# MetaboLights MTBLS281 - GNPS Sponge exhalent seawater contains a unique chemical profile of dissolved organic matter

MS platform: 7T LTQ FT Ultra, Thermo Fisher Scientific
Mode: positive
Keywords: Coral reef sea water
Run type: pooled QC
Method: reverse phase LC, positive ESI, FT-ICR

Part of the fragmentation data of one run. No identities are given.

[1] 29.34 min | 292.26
peak_mz,Relative intensity
218.178,54
219.084,999
232.008,63
246.079,93
247.202,54
248.138,64
250.157,53
264.147,75
274.082,372
275.106,120

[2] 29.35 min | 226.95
peak_mz,Relative intensity
90.905,70
158.912,999
165.956,60
184.120,46
184.987,48
199.044,110
208.051,187
209.030,195
210.057,74
211.966,47

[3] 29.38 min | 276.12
peak_mz,Relative intensity
216.176,215
217.073,235
218.184,177
230.098,237
232.156,183
234.152,231
248.092,181
257.209,194
258.125,999
259.150,251

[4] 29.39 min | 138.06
peak_mz,Relative intensity
69.052,124
94.860,145
95.900,837
110.061,777
110.964,547
115.104,92
119.913,293
121.035,999
123.043,81
130.063,150

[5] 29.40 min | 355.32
peak_mz,Relative intensity
295.170,79
296.127,58
313.262,999
314.203,616
331.117,253
332.061,166
337.122,47

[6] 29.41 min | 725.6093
peak_mz,Relative intensity
263.265,130
430.957,999
447.075,113
449.108,383
472.120,127
589.033,203
597.363,166
661.940,118
689.564,134
708.049,328

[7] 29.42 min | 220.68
peak_mz,Relative intensity
162.084,196
163.030,190
176.075,229
176.986,303
178.059,352
178.979,414
192.006,282
202.066,866
203.129,999
204.084,676

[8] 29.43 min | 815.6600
peak_mz,Relative intensity
513.331,292
519.343,409
687.427,611
757.123,540
757.665,999
773.631,407
779.025,347
797.001,331
797.891,400
799.491,364

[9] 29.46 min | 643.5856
peak_mz,Relative intensity
489.859,335
515.430,340
518.876,309
557.720,304
575.391,296
599.388,366
607.295,326
616.157,338
625.362,999
626.261,972

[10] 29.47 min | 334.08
peak_mz,Relative intensity
272.124,211
274.156,202
276.139,149
288.142,307
289.253,225
290.148,330
306.077,324
315.116,543
316.169,999
317.115,270

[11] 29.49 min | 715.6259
peak_mz,Relative intensity
379.185,313
555.376,356
578.585,583
595.187,664
599.458,361
668.964,649
679.358,398
681.222,428
697.010,566
697.552,999

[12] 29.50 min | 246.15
peak_mz,Relative intensity
187.052,203
201.119,169
202.098,217
203.171,220
204.154,285
205.148,164
215.028,594
218.110,267
228.083,999
228.956,298

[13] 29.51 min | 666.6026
peak_mz,Relative intensity
539.658,364
550.848,372
598.957,352
602.444,366
616.625,310
619.890,950
622.310,557
623.306,417
625.369,388
648.034,999

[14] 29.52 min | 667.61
peak_mz,Relative intensity
312.109,321
599.217,291
603.186,266
605.392,278
620.679,371
623.491,341
624.273,607
649.275,999
650.117,358
650.621,336

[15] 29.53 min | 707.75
peak_mz,Relative intensity
309.283,140
345.010,133
547.254,155
575.226,149
587.453,999
622.838,157
663.287,334
664.498,231
689.197,680
690.078,241

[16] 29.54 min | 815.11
peak_mz,Relative intensity
402.104,474
419.198,250
507.018,382
687.401,303
733.459,377
747.182,311
769.032,658
787.385,560
793.461,345
796.941,999

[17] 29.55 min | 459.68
peak_mz,Relative intensity
390.976,194
399.288,171
413.244,181
414.053,231
415.070,451
416.490,181
431.111,279
432.268,199
441.217,999
442.134,836

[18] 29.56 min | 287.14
peak_mz,Relative intensity
228.065,273
229.053,182
240.963,221
243.062,288
244.212,210
245.095,213
259.151,264
268.132,182
269.152,999
270.106,500

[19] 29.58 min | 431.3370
peak_mz,Relative intensity
226.773,63
294.736,134
362.760,820
368.963,60
371.063,75
372.211,79
387.244,130
395.306,60
413.237,999
414.113,241

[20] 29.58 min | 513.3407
peak_mz,Relative intensity
385.114,154
408.938,117
414.043,123
439.421,186
441.294,134
451.277,184
466.845,199
469.125,636
495.276,999
496.181,537

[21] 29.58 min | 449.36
peak_mz,Relative intensity
381.109,237
387.354,145
392.131,128
403.153,177
405.148,406
406.029,211
421.203,126
422.169,137
431.171,999
432.235,342

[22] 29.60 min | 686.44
peak_mz,Relative intensity
457.307,367
493.242,278
536.273,514
558.076,530
587.444,369
600.531,504
639.783,335
642.252,999
668.417,762
669.576,486

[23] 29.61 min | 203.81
peak_mz,Relative intensity
125.926,273
148.001,185
160.980,407
161.966,495
162.952,570
175.056,514
175.976,413
185.142,193
185.978,999
187.064,388

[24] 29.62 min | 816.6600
peak_mz,Relative intensity
559.905,284
725.594,264
726.171,292
748.112,411
758.363,999
769.813,830
772.258,384
774.440,744
779.970,432
798.283,409

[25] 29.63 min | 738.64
peak_mz,Relative intensity
471.453,746
485.369,835
548.528,696
567.234,833
607.257,665
653.476,779
674.903,999
676.393,674
720.840,673
721.398,646

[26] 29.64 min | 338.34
peak_mz,Relative intensity
278.085,216
279.109,268
292.134,190
293.310,164
294.105,223
296.149,245
303.290,170
310.095,350
320.141,999
321.133,630

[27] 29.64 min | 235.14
peak_mz,Relative intensity
163.028,351
176.059,166
177.031,229
191.124,199
192.018,153
192.985,362
205.124,207
207.113,311
217.129,999
218.117,332

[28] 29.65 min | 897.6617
peak_mz,Relative intensity
407.109,566
435.436,765
490.787,619
513.392,631
619.246,999
749.466,692
769.172,705
829.117,594
829.924,654
837.258,534

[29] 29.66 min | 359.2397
peak_mz,Relative intensity
299.299,202
313.084,203
314.265,374
315.197,540
316.238,333
318.202,177
331.146,234
340.167,290
341.127,999
342.147,814

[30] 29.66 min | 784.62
peak_mz,Relative intensity
447.199,240
651.859,269
656.864,266
666.430,999
668.224,537
722.025,263
740.338,294
741.423,253
765.406,266
766.469,674

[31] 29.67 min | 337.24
peak_mz,Relative intensity
277.282,172
278.115,264
291.122,182
293.258,253
295.171,180
296.049,206
301.218,162
309.164,233
319.125,999
320.181,558

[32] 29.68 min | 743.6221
peak_mz,Relative intensity
384.240,142
419.103,182
475.540,151
607.130,140
657.559,210
683.724,178
697.003,362
699.259,167
707.488,291
725.409,999

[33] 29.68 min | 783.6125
peak_mz,Relative intensity
429.441,325
585.350,238
623.233,193
647.747,189
655.508,224
666.478,184
723.290,219
728.460,253
737.475,330
765.561,999

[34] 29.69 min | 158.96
peak_mz,Relative intensity
98.050,999
99.083,557
99.993,196
102.053,640
116.028,303
117.903,376
131.084,181
140.040,638
141.006,602
144.015,172

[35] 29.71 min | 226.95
peak_mz,Relative intensity
158.915,999
166.040,38
198.039,42
199.168,39
208.110,127
209.017,97
210.013,45

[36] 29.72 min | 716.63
peak_mz,Relative intensity
472.294,362
526.104,243
596.170,369
630.537,372
669.940,349
670.636,378
672.461,324
680.518,275
698.189,999
699.438,737

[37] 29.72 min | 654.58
peak_mz,Relative intensity
377.148,420
527.256,224
586.098,226
587.047,242
608.765,448
610.397,371
619.194,368
627.296,272
636.433,999
637.277,485

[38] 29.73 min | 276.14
peak_mz,Relative intensity
215.946,235
216.934,193
230.167,223
231.110,156
232.085,207
234.107,217
246.082,130
248.038,197
258.066,999
259.018,253

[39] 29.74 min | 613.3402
peak_mz,Relative intensity
541.240,325
545.091,643
566.270,519
570.091,693
575.143,465
584.476,474
585.370,558
594.777,422
595.393,999
596.408,933

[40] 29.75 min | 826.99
peak_mz,Relative intensity
387.326,376
468.151,327
565.228,339
657.441,408
738.364,466
742.361,477
758.870,600
780.833,356
808.224,999
809.111,660

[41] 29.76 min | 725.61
peak_mz,Relative intensity
430.960,999
449.132,127
473.334,239
540.620,105
588.912,136
657.687,150
683.079,146
683.691,143
707.165,195
708.102,104

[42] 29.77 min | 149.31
peak_mz,Relative intensity
66.930,212
106.872,121
108.044,999
109.046,204
110.054,108
121.041,301
122.963,103
130.931,206
131.953,136
140.040,155

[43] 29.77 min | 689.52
peak_mz,Relative intensity
351.174,372
405.013,429
620.764,467
621.756,543
642.997,716
645.219,999
657.370,404
662.326,689
670.539,597
671.235,735

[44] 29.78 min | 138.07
peak_mz,Relative intensity
55.957,40
71.980,79
81.972,48
95.919,131
96.914,999
108.971,103
111.065,372
119.923,82
120.952,756
125.866,36

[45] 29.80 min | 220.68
peak_mz,Relative intensity
161.102,127
162.951,137
176.057,126
177.002,260
178.065,367
179.070,403
192.116,249
202.030,999
203.017,913
204.027,573

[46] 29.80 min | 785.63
peak_mz,Relative intensity
332.004,231
493.175,393
670.441,276
682.977,558
725.315,260
726.331,255
728.293,420
739.206,295
743.591,999
767.264,685

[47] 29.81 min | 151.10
peak_mz,Relative intensity
82.978,320
95.023,147
108.915,999
109.850,952
110.966,493
122.935,690
123.995,273
130.048,167
133.011,303
134.018,941

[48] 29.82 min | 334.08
peak_mz,Relative intensity
274.109,11
274.947,12
276.089,14
288.229,27
290.218,21
306.202,22
315.144,26
316.135,94
317.059,21
334.083,999

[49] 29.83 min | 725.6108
peak_mz,Relative intensity
395.172,124
431.106,412
432.063,999
437.089,129
473.277,164
590.784,116
679.897,182
682.388,135
708.410,405
712.318,131

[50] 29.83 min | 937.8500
peak_mz,Relative intensity
505.292,970
525.257,671
529.065,862
550.913,645
656.846,744
686.768,544
869.082,999
890.896,640
897.517,595
919.287,812

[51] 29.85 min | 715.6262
peak_mz,Relative intensity
362.372,317
441.440,356
454.937,318
569.357,485
631.017,368
647.131,699
669.126,775
672.359,359
679.526,487
697.356,999

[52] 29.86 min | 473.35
peak_mz,Relative intensity
405.134,119
413.287,999
415.137,95
427.020,137
429.238,166
430.206,131
431.290,588
437.304,136
455.142,503
456.124,202

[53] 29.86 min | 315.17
peak_mz,Relative intensity
185.064,276
240.986,999
255.144,148
256.196,138
259.031,261
270.151,133
271.129,332
273.011,167
297.173,780
298.149,317

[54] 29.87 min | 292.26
peak_mz,Relative intensity
219.119,999
233.138,32
246.171,57
246.978,33
248.236,42
264.225,70
265.079,33
274.049,196
275.168,90

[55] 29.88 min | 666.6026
peak_mz,Relative intensity
390.941,425
523.217,360
608.553,314
609.330,418
620.139,559
622.071,721
622.881,537
624.340,354
648.444,512
649.410,999

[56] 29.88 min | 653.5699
peak_mz,Relative intensity
200.948,484
383.334,818
401.359,332
516.631,451
517.228,658
595.239,448
608.298,364
609.492,314
626.243,336
635.299,999

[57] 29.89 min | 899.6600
peak_mz,Relative intensity
409.882,512
571.058,999
590.570,559
670.822,462
794.906,865
800.437,490
823.528,452
844.668,465
853.737,639
889.966,784

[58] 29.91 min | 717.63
peak_mz,Relative intensity
589.220,377
638.173,473
648.992,878
657.369,453
670.996,952
671.619,585
673.416,966
685.361,458
689.354,692
699.278,999

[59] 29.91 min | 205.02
peak_mz,Relative intensity
161.026,261
162.019,315
162.995,939
164.004,999
176.090,356
176.998,571
187.059,829
188.056,655
189.106,268
189.971,252

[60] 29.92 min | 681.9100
peak_mz,Relative intensity
407.227,302
602.269,492
613.915,614
636.131,294
637.237,284
638.383,370
653.603,383
654.480,272
663.360,999
664.204,854
